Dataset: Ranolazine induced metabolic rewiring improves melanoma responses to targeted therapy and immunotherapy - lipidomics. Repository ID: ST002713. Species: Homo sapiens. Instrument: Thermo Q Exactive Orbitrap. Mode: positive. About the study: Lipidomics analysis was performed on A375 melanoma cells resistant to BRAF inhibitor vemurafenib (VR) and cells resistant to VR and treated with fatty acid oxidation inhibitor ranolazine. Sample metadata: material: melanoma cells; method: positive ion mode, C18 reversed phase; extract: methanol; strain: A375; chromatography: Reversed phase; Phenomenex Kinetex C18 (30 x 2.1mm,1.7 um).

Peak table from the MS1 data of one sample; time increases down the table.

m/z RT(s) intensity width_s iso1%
180.139 219 7.3e4 87 -
151.076 219 7.2e4 90 -
316.176 219 6.2e4 70 -
418.259 221 1.9e5 102 -
862.823 221 1.6e5 4 -
932.863 221 1.5e5 4 -
419.243 221 1.1e5 91 -
448.255 221 1.0e5 91 -
293.175 221 6.2e4 87 -
290.160 222 2.6e5 101 -
141.139 222 2.4e5 104 -
137.096 222 2.1e5 111 -
256.264 222 2.0e5 78 -
181.123 222 1.9e5 109 -
359.206 222 1.9e5 106 -
155.107 222 1.8e5 126 -
318.192 222 1.8e5 106 -
378.212 222 1.8e5 105 -
141.091 222 1.6e5 113 -
195.102 222 1.3e5 104 -
283.154 222 1.3e5 101 -
304.176 222 1.0e5 94 -
269.139 222 1.0e5 94 -
288.254 222 9.9e4 92 -
271.154 222 9.9e4 99 -
199.097 222 9.8e4 95 -
219.138 222 8.8e4 91 -
155.070 222 8.2e4 90 -
213.160 222 8.2e4 91 -
239.164 222 8.1e4 94 -
253.180 222 7.9e4 95 -
161.096 222 7.4e4 95 -
410.239 222 7.2e4 87 -
211.097 222 6.7e4 69 -
288.181 222 6.5e4 66 -
197.154 222 6.2e4 69 -
320.171 222 6.2e4 88 -
352.197 222 6.2e4 66 -
271.191 222 5.5e4 68 -
233.154 222 5.4e4 65 -
